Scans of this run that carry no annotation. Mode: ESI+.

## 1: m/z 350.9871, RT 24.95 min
MZ	height
350.9877	100
333.1731	39
274.9731	21
272.9654	14
138.9858	10
214.9281	6
56.9671	5
333.2143	4
139.0170	4

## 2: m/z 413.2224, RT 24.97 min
MZ	height
335.1842	100
335.1957	82
301.1513	63
413.2195	62
353.2080	46
301.1381	27
349.1647	25
194.9297	21
353.1870	17
216.9978	16
189.0281	15
118.9196	15
209.0882	13
195.0588	12
189.0112	12
317.1822	12
324.9197	12
171.0003	11
217.0549	10
172.8628	9
209.0699	6

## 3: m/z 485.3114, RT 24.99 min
MZ	height
305.2560	100
109.0621	73
485.3052	23
169.0478	14
69.0727	13
95.0533	10
165.0886	7
95.0897	5

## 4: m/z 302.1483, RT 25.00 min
MZ	height
256.1701	100
200.1063	62
143.0851	23
186.1288	17
188.1078	16
128.0629	15
214.1250	13
171.0780	11
171.1044	10
145.1001	10
228.1785	9
170.0990	8
172.0860	7
91.0559	7
172.1143	6
157.0925	4
127.0560	4
156.0793	4
129.0735	4
110.0578	4

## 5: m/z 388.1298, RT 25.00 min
MZ	height
266.9997	100
355.0732	93
250.9651	31
73.0495	23
371.0944	20
248.9858	17
281.0509	14
129.0547	14
268.9738	12
101.0638	8
265.0230	6
191.0006	5
267.0309	5
206.9962	5
149.0423	4
292.0729	4
265.0065	3
111.0479	3

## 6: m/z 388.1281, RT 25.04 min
MZ	height
355.0700	100
266.9967	87
250.9671	24
281.0533	19
73.0486	17
371.1101	14
339.0354	11
285.0033	9
129.0552	8
248.9828	8
101.0612	7
149.0440	4
147.0649	4
265.0300	4
205.0199	4
111.0426	4
178.9668	3

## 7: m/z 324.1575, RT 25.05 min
MZ	height
201.0420	100
149.0232	57
144.8620	42
82.9897	21

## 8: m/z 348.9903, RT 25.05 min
MZ	height
91.0537	100
98.9875	63
139.0113	25
98.9798	21

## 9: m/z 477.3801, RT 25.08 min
MZ	height
376.2574	100
102.1291	87
376.2840	13
431.1898	7
102.0916	5
293.1715	4
57.0700	3

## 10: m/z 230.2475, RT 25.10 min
MZ	height
57.0704	100
212.2299	96
86.0589	61
55.9343	16

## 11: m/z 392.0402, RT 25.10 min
MZ	height
149.0230	100
150.0269	46
279.2353	23
167.0307	14
297.2442	5
71.0879	4
350.9934	4
328.1382	3

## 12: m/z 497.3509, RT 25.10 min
MZ	height
376.2568	100
122.0965	17
451.1523	9
227.0424	6
122.1104	5

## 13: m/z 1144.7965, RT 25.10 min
MZ	height
376.2605	100
393.2867	97
394.2867	41
752.5215	35
769.5352	31
377.2715	24
377.2534	14
752.4795	11
769.5638	9
751.4899	8
394.3143	6
752.5500	5

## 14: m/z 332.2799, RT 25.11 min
MZ	height
98.9822	100
80.9748	26
174.8570	19
127.8840	10

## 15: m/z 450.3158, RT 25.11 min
MZ	height
377.2734	100
377.2469	56
302.1916	50
376.2611	22
74.0992	15
75.1057	5

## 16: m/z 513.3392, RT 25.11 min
MZ	height
376.2707	100
376.2529	62
170.0955	52
121.0639	9

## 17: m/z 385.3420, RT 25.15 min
MZ	height
367.3294	100
350.3103	68
72.0831	12
332.2836	6

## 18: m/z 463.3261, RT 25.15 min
MZ	height
376.2584	100
463.3214	27
207.0364	25
445.3139	11
185.1138	7
376.2789	5

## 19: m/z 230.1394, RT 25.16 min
MZ	height
212.2372	100
128.0658	78
130.8915	70
86.0618	64
98.0653	30
56.9692	12

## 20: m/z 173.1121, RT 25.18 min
MZ	height
90.9046	100
62.9829	81
76.0219	66
55.9373	39
56.9440	35
88.0143	25
72.9475	22
71.0582	22
59.9322	20
103.0363	13
88.0246	6
72.9842	6
67.0562	5

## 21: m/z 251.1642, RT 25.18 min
MZ	height
98.9852	100
143.0294	23
141.0665	23
91.0586	5
59.0554	4

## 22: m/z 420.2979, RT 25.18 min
MZ	height
149.0211	100
279.2286	85
109.1059	78
155.1010	57
173.1147	29
81.0715	26
155.1109	24
57.0731	18
339.2372	18
67.0579	16
55.0565	14
71.0905	4

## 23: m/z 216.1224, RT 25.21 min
MZ	height
198.1104	100
126.0948	59
129.0638	19
70.0672	17
154.0822	12
71.0540	11
110.0642	8
128.1060	6
121.0655	6
110.9729	6
77.0407	5
84.0824	3
69.0358	3

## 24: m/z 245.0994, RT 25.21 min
MZ	height
245.0988	100
120.0809	49
153.0760	21
55.0186	16
70.0733	5

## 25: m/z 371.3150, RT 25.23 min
MZ	height
266.9997	100
250.9674	50
355.0703	35
73.0479	30
281.0479	23
248.9892	21
222.9350	12
265.0192	9
207.0316	9
285.0060	8
268.9740	6
147.0654	6
265.0328	5
339.0382	5
129.0538	4
101.0580	4
133.0125	4
191.0056	3
252.9545	3

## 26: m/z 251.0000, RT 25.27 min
MZ	height
98.9856	100
80.9768	18
59.0533	14
77.0400	10
74.9315	10
91.0586	8
99.0080	6
70.9591	5

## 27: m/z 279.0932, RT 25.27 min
MZ	height
149.0235	100
201.0452	14
279.0949	13
121.0298	8
173.0535	4
93.0330	3
65.0410	3

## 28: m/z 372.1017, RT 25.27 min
MZ	height
267.9982	100
356.0677	60
266.9944	58
251.9662	44
73.0486	40
282.0519	24
250.9686	20
98.9847	18
74.0487	13
265.0150	10
355.0864	7
223.9439	7
340.0302	7
149.0392	6
179.9567	5
286.0149	4
282.0311	4
149.0492	4
134.0212	4
129.0547	4
130.0587	3

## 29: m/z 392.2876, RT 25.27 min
MZ	height
149.0227	100
150.0268	61
167.0329	8
121.0301	7
192.0788	6
252.9569	5
109.1038	4
57.0696	3

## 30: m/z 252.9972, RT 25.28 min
MZ	height
98.9843	100
80.9759	45
148.9044	12
114.9450	11
119.0843	5
93.0733	5
84.9626	5

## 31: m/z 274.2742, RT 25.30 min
MZ	height
274.2734	100
256.2618	24
201.0467	21
57.0732	5
88.0798	5
148.9723	3
70.0655	2
106.0833	2
102.0900	2
95.0019	2
71.9539	1
77.0368	1
106.0940	1

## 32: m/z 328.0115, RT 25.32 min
MZ	height
98.9839	100
80.9715	27
174.9914	23
221.0861	13
216.0340	8
152.0604	7
153.0674	5

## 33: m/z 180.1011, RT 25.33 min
MZ	height
120.9512	100
152.0731	69
77.0375	62
134.0595	35
80.0513	27
108.0435	21
53.0411	15
57.0725	8

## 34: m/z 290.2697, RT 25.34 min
MZ	height
290.2673	100
242.2457	89
88.0768	19
57.0752	5
122.0837	5
56.0533	4
74.0607	3

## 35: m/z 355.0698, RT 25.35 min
MZ	height
250.9626	100
178.9659	61
267.0037	47
266.9876	42
152.0613	21
165.0732	15
309.1554	10
91.0558	5

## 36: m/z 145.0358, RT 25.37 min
MZ	height
104.0078	100
62.9856	75
62.9335	52
60.9900	43
56.9663	33
99.0461	27
84.9563	23
71.0530	18
57.9344	17
53.0410	16
59.0505	8
57.0415	4

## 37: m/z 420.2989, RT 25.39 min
MZ	height
279.2313	100
149.1374	27
149.0214	24
261.2128	24
150.0237	14
135.1164	12
133.1029	12
183.0695	10
149.0122	9
147.1181	9
113.0961	5
374.1709	5
243.2212	4

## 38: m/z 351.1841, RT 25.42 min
MZ	height
263.1313	100
333.1835	27
110.9751	17
97.9702	11
149.0233	11
153.0278	6

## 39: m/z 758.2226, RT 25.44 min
MZ	height
281.0479	100
758.2126	91
503.1167	55
341.0174	46
221.0766	24
415.0406	17
147.0683	5

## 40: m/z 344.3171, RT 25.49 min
MZ	height
327.0773	100
98.9865	36
174.9879	20
153.0715	17
152.0629	15
215.0229	12
77.0399	9
168.0533	4
80.9721	4
250.9942	3
233.0384	3

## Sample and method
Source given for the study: vinegar
Acquired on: Agilent 5977B,  TripleTOF5600
Material: commercial vinegar
Study: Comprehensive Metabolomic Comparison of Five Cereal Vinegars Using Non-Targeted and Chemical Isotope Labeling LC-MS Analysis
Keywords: GC-MS, LC-MS
